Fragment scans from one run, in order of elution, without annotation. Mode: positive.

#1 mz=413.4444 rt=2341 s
395.3888 100
301.1197 43
396.4219 39
357.3780 28
245.2338 20
287.3302 18
324.3801 13
353.4255 11
367.4153 10
283.2727 9

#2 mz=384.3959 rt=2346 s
367.3866 100
324.3818 79
368.4018 29
311.2049 9
273.2386 5
217.2282 5
357.3603 4
123.1370 3
299.3567 3
255.2977 3

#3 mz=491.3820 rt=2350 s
473.4171 100
455.4174 14
435.2351 13
431.3691 11
433.4716 10
270.2574 9
474.3906 8
447.4676 5
445.4809 5
123.1149 5

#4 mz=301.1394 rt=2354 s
283.3040 100
255.3197 28
227.2029 22
243.2242 21
245.2409 18
189.1761 15
241.2419 10
149.1344 8
265.0231 7
215.2118 6

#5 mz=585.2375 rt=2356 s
568.2343 100
211.1499 25
567.5867 20
339.9888 17
566.3040 4

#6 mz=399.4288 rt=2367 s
299.1551 100
381.4072 81
339.3835 32
231.1641 27
255.1725 27
369.4459 17
273.3186 16
199.1084 14
129.0708 7
343.2253 7

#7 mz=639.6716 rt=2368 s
583.3152 100
621.5014 76
327.3596 59
326.3963 41
622.4860 37
328.3181 31
579.5408 29
353.4235 27
565.4248 23
582.3706 22

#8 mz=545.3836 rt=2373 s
527.4448 100
489.2233 72
500.3490 56
528.4484 25
487.5149 18
433.4219 17
499.4452 14
485.4194 10
432.4551 10
471.2681 9

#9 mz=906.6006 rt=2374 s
647.4843 100
286.8757 25
283.0552 14
625.4530 14
819.5549 11
871.2505 9
888.7289 8
889.7311 6
665.4579 5
821.6905 5

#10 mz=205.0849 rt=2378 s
149.0613 100
135.1751 11
163.2079 9
177.1429 3
145.1409 2

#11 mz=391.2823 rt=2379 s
148.9856 100
279.1271 88
113.0836 32
167.0296 21
373.3722 17
261.0008 15
71.0930 14
335.1546 6
363.2324 3
123.0976 2

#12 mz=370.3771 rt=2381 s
352.3559 100
370.3799 51
314.2989 14
342.3869 13
325.3230 10
353.4002 8
300.2910 7
354.9854 5
296.3367 3
203.1457 2

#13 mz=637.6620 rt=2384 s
581.2427 100
525.1982 36
458.2525 36
402.1888 31
459.2534 29
403.1935 25
184.0732 23
393.0867 14
135.0804 13
563.3256 13

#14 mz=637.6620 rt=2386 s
326.3574 100
581.3720 33
312.3579 18
619.5388 5
629.2449 4
582.3759 3
580.5865 3

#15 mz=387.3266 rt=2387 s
201.1344 100
369.4518 18
173.0638 10
219.1715 9
331.1593 9
243.2004 5
370.4570 4
217.1933 2

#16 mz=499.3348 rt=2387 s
443.2702 100
387.2075 20
499.3324 16

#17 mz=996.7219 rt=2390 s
255.2128 100
227.1890 64
979.7765 20
283.2992 8
979.1701 3
515.3806 3
531.4512 2

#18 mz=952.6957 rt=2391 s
255.2206 100
227.1735 70
935.7672 17
923.0556 4
934.8129 3
559.3706 3
271.2060 2

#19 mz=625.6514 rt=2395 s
313.3284 100
312.3251 54
314.3318 48
105.0694 25
339.2880 6
91.0537 2

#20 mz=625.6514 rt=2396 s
313.3570 100
314.3297 53
339.2731 6
607.4282 3

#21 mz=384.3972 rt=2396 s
323.3301 100
366.3719 80
310.3096 34
328.3562 21
338.3770 14
342.3720 9
324.3589 5
354.3694 4
298.3091 3
95.0846 3

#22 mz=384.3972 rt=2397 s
366.3895 100
323.3473 24
367.2787 12
310.3308 4
342.3879 3
356.3943 2

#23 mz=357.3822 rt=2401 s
339.3509 100
171.0628 51
203.1862 43
283.1331 27
301.2066 19
265.3214 19
302.2979 17
340.3008 16
247.2906 14
311.3396 14

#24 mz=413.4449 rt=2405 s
395.3381 100
396.3056 45
301.1782 30
357.2752 20
366.4182 20
245.1370 17
287.2096 11
313.1093 9
354.3856 9
352.7898 9

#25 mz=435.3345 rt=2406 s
417.4084 100
377.4583 34
291.2458 22
127.1666 21
141.0998 17
277.1837 17
142.1633 16
151.1892 16
399.4515 15
276.2883 14

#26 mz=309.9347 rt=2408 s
292.2871 100
291.3437 80
226.2632 57
240.2629 37
277.3055 32
151.1555 30
212.1987 29
198.2526 27
137.1217 26
165.2105 24

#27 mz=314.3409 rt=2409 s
296.3710 100

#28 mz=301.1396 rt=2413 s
283.2554 100
240.2650 93
245.1936 41
255.2700 33
227.2329 27
161.1983 26
284.3492 24
213.0702 22
271.7254 22
239.2130 20

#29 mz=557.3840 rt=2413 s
501.3114 100
445.2488 89
389.1844 5
295.1446 5
123.0803 4
109.1010 3
483.3022 3
123.1165 3
121.1015 2

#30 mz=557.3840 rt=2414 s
501.3000 100
540.4598 21
539.5119 20
292.1529 11
445.2898 8
549.2256 4
538.7809 4
499.3281 3
497.4693 3
475.5197 2

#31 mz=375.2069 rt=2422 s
319.1346 100
357.3636 17
320.2439 12
165.2081 7
123.1462 6
358.3517 5
109.0697 5
189.1092 5
293.2383 4
263.2798 4

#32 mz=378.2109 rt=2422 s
348.3226 100
378.2062 72
345.1329 44
235.9568 41
360.4290 37
131.0679 36
103.8849 35
235.0562 34

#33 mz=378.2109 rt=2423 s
348.4139 100
361.2552 91
97.1154 73
320.3359 59
95.1243 49
318.2033 43
115.0942 40
113.0941 39
137.1552 38
321.7328 35

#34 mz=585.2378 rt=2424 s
568.1384 100
211.1670 24
340.0021 14
566.8159 5
565.8403 2

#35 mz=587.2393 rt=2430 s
570.3096 100
569.6838 49
211.2672 19
250.2214 14
568.7634 13
342.0480 9
212.2500 4
458.2682 4
531.3815 3
457.2585 3

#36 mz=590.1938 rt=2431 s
573.4066 100
572.5613 66
571.4868 43
530.3591 22
531.4870 18
532.5397 13
534.1845 9
554.6643 8
545.5466 7
555.3520 6

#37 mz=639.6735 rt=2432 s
583.4567 100
622.5813 26
581.6007 24
621.4888 20
584.4694 13
594.5516 11
582.8389 11
527.3766 11
551.4769 10
579.5234 6

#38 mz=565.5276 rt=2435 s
547.5461 100
507.5628 41
548.4565 22
529.5485 18
509.3052 16
519.6102 13
505.5201 9
477.3857 9
491.5298 8
533.5599 5

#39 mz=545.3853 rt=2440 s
500.3516 100
489.2575 32
527.4736 28
499.4355 12
471.2776 5
528.4273 5
487.4755 4
485.3770 4
509.5070 3
432.4261 3

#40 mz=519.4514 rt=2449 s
519.4531 100
407.3094 82
406.3324 53
501.4664 25
504.4364 16
365.3960 10
364.3576 10
405.3615 9
413.3650 5
447.4020 5

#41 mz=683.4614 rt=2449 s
500.4427 100
370.4025 37
624.4341 31
314.3412 21
146.9813 13
283.2634 11
581.9766 7
460.7761 7
586.9798 7
586.5588 7

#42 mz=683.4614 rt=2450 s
624.4243 100
666.3177 100
665.5142 46
370.4158 30
314.3336 18
429.1443 12
559.5432 7
647.5709 7
551.4366 6
625.4465 6

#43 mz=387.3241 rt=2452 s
201.1253 100
370.3714 17
352.3023 11
331.2309 10
243.1988 9
173.0723 9
219.1120 9
369.4055 8
217.2438 5
359.3212 3

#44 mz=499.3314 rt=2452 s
443.2696 100
387.2071 23
499.3319 17

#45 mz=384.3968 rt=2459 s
366.3723 100
323.3299 39
310.3095 29
324.3620 13
342.3733 6
328.3560 5
354.3706 4
157.0366 2
121.0929 2
328.0843 2

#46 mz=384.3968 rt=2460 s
366.3502 100
367.2953 15
323.3284 14
342.3430 4
310.3179 4
328.3808 2

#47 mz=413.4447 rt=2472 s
395.3796 100
396.4675 47
301.2058 45
367.4203 17
283.2402 16
269.2705 15
357.1794 15
353.3246 12
245.1863 10
287.3345 10

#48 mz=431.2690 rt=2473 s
375.2282 100
314.3804 14
413.3448 9
118.1079 4
414.2658 3

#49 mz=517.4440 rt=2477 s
405.3551 100
363.3592 17
502.4818 13
445.4435 5

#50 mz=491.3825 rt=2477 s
473.4176 100
433.4433 16
431.4153 11
474.3129 10
435.3231 9
455.3707 8
417.4423 6
123.1415 6
445.4247 5
379.2820 4

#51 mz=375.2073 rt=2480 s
319.1671 100
320.1584 9
357.3623 8
263.1042 3
123.1180 3

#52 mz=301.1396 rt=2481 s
283.1253 100
189.2355 41
255.2423 22
284.2368 19
241.0961 18
177.1151 17
205.2534 13
227.1546 12
243.2008 10
161.1461 9

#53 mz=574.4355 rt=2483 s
556.4750 100
487.3647 45
557.4786 32
518.3917 24
555.5905 17
420.4665 13
476.3726 11
517.4855 10
514.4843 9
419.1884 8

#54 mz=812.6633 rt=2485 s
375.2069 100
326.3408 100
431.2693 92
487.3318 27
207.9975 22
184.0729 16
627.5309 10
605.5475 6
319.1448 6
341.3038 4

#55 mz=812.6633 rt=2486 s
487.3127 100
326.3292 42
627.5496 29
431.2696 12
375.1893 2

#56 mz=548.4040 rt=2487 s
530.4122 100
394.4265 26
531.4533 16
503.4246 9
493.2832 5
210.1793 4
505.2429 2

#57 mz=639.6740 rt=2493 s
583.4796 100
621.5510 49
581.4973 39
622.6189 32
353.4150 19
584.4587 17
582.4413 10
326.3753 9
579.5802 9
604.6181 9

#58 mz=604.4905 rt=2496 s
559.5753 100
586.5162 57
265.2088 49
587.5064 35
549.3303 31
593.0283 27
546.5228 24
267.3096 17
266.1998 14
558.6337 13

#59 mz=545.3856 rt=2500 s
527.4464 100
489.4224 48
528.4510 14
509.5610 14
307.1449 13
306.2291 11
488.7910 11
485.3503 11
487.5305 10
526.5726 10

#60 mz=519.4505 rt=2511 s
519.4463 100
407.2877 85
406.3577 52
501.4573 31
504.3705 20
365.3181 11
405.3074 8
463.3268 6
447.4137 5
363.3523 4

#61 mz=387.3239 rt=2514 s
387.3209 100
201.1334 83
369.2715 14
243.2366 9
219.0887 8
173.0849 7
217.1892 6
370.3682 4
331.2740 4
202.1471 3

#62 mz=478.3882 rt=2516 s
433.3023 100
460.4615 15
461.4832 8
404.4622 2
242.2963 2
459.5031 2

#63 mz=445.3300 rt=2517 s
132.1379 100
314.3411 40
149.0229 28
333.2752 17
193.0853 12
149.0592 8
377.3163 7
123.1163 5
389.1867 4
97.1008 4

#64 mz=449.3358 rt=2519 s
431.4125 100
391.3766 19
123.0725 18
393.3346 13
309.2503 13
308.2925 9
151.1293 8
141.1530 8
432.4031 7
165.1925 7

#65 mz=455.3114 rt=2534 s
437.4888 100
399.2370 60
436.6912 32
413.4861 31
438.4578 30
315.1822 20
329.1378 19
245.2640 18
217.0760 16
216.1652 13

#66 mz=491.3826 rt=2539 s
473.4535 100
433.3893 15
435.4179 13
431.4984 11
455.4492 9
474.4327 7
123.0971 6
446.4893 5
417.2687 5
463.3849 5

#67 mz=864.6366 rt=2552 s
255.2374 100
227.1731 76
847.6592 31
679.5824 15
846.7690 11
805.4863 6
515.4420 4
487.3192 3
787.6209 3
845.9097 2

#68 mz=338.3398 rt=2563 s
321.2768 100
303.2776 44
320.2634 21
254.2581 21
268.2065 19
282.3298 17
226.2724 15
240.1692 13
212.2369 11
111.1397 11

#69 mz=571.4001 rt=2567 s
553.5425 100
515.4208 68
554.4373 45
562.9722 44
552.6384 26
513.4376 24
563.5786 23
536.4811 20
535.4933 12
459.2893 12

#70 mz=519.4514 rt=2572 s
407.3680 100
406.4134 64
501.4979 55
504.5567 18
365.3377 12
405.3262 12
364.3609 10
447.4265 6
483.5498 6
463.3803 6

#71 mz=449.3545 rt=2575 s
431.4223 100
309.2209 64
308.1931 55
141.1016 49
142.1510 40
291.1463 30
290.1703 29
85.1075 28
307.2401 21
391.4819 16

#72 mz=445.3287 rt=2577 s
139.1348 100
289.1442 71
307.2752 66
141.1677 65
389.2895 62
427.4186 62
314.3582 61
287.1447 52
305.2058 24
429.2161 23

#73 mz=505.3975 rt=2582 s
487.4744 100
449.3639 17
469.4545 12
445.3597 9
497.2412 7
488.4004 6
293.2847 5
448.5275 5
447.4642 5
377.4174 4

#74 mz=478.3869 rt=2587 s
433.3244 100
460.4511 42
461.3778 14
462.4783 12
406.4079 6
242.2595 5
404.3853 4
447.3907 4
434.3121 3
422.3863 3

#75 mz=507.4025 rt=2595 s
489.4663 100
471.5018 14
461.4516 4
151.1568 3
451.3871 3
183.2017 2

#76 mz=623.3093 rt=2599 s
567.3018 100
606.1075 46
267.2546 17
321.9982 12
511.2455 11
604.6891 3
568.0971 3

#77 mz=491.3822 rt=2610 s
473.4919 100
123.1450 9
433.4587 9
435.2661 8
431.3372 8
474.3218 7
455.4493 7
151.1985 6
193.1817 5
445.3722 4

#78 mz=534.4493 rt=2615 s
516.4885 100
517.3959 33
447.3911 15
474.3045 10
476.5666 9
499.3527 9
478.4150 9
498.3397 8
453.4046 8
432.4901 6

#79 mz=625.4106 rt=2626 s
607.3718 100
533.3396 44
517.3372 36
515.3186 28
339.2420 28
569.3226 23
251.0247 9
411.3582 8
341.0716 8
608.4630 7

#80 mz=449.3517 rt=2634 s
141.0937 100
142.1099 77
291.1339 74
290.1581 71
431.4279 68
309.1896 66
308.1687 59
99.1138 31
289.1314 28
143.1514 19

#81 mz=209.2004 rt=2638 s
191.0753 100
149.0100 63
167.0218 53
139.1653 12
163.2003 3
151.1070 3
145.0491 2

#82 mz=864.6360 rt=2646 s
255.2470 100
227.1944 71
847.6898 24
679.6194 8
846.8688 5
509.3491 5
283.2610 4
515.4725 3
487.3945 2
463.1970 2

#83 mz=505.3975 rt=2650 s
486.9915 100
449.3062 67
469.5308 58
421.4507 42
445.4121 35
335.3339 30
447.6848 29
417.2534 24
496.7842 24
391.4279 24

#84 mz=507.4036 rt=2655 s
489.5408 100
488.9346 12
490.4121 9
451.2739 9
448.3385 8
461.4779 7
471.5024 6
329.3486 6
449.3537 5
447.3472 4

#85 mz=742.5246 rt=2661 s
734.1646 100
725.7946 60
601.6004 42
311.3575 28
283.2889 27
712.5906 24
255.2112 24
724.5834 23
227.1327 20
683.6043 20

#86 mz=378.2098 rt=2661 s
109.1010 100
123.1168 98
97.0640 79
112.0758 74
95.0852 54
97.1011 50
177.1629 44
137.1331 43
111.1165 43
371.0777 42

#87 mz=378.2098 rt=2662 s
360.3303 100
361.3013 22
99.1199 16
320.1844 12
113.1338 12
191.2125 10
125.1121 10
141.1136 9
156.9975 9
349.2271 8

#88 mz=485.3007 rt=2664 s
468.4371 100
467.4728 82
466.7155 39
429.3323 27
450.5103 17
359.2976 9
340.3236 8
476.1763 8
184.1787 7
443.3705 7

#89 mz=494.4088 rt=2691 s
449.3569 100
476.4443 63
448.4626 32
439.3009 18
477.4073 15
438.5127 7
434.4665 4
437.7970 4
209.1798 3
298.3611 3

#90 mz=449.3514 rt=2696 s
141.1359 100
291.1801 83
290.1660 81
142.1212 69
289.1736 39
431.4655 36
99.1053 28
309.1913 27
308.2178 26
143.1264 17

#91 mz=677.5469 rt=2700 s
184.0729 100
185.0764 29
186.0771 13
124.9994 4

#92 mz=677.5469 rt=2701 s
184.0903 100
185.0679 34
659.5470 18
186.0621 15
621.4802 6
555.5065 5

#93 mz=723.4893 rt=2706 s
540.4737 100
664.4651 82
184.0730 15
146.9814 9
518.4918 3

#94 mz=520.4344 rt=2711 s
502.5369 100
264.3130 26
503.4419 21
484.4719 7
151.1772 7
282.3337 6
474.5533 5
193.2407 4
447.4472 4
464.4755 4

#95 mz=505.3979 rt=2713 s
487.5451 100
488.4304 28
449.4765 20
351.3665 14
475.5743 13
497.4951 9
432.8531 8
469.5244 8
377.4060 7
137.0934 7

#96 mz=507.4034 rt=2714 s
489.4920 100
471.5132 13
461.3819 9
451.3307 8
329.3828 7
448.4471 7
490.5179 4
447.3817 4
488.5203 3
225.1877 3

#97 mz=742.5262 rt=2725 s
184.0730 100
255.2312 41
283.2625 38
227.2000 37
311.2932 35
133.0859 14
284.3319 7
544.2089 4
241.8571 4
109.1006 4

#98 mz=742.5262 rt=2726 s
733.9467 100
311.3328 43
255.1904 42
227.1550 40
724.6083 40
601.5060 36
725.6064 35
683.5227 31
283.2871 28
734.6327 20

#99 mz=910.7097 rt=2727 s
283.0182 100
284.0208 12
650.5212 11
629.5596 6
341.3055 6
628.5372 6
283.2658 3
537.3988 3
830.9850 3
349.9301 3

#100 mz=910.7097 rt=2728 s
650.5251 100
651.5635 76
282.9568 33
649.5677 17
628.4379 8
629.6033 7
284.1638 5
892.6439 4
668.5868 4
627.2921 3

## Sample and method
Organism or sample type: Homo sapiens
Acquired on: LTQ Orbitrap Velos
Preparation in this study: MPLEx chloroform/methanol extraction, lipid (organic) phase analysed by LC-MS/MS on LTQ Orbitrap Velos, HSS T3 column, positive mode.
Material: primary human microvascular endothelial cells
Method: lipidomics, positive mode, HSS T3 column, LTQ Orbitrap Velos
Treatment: mock infection
Time: 12 h
Extract: MPLEx chloroform phase (lipids)
Study: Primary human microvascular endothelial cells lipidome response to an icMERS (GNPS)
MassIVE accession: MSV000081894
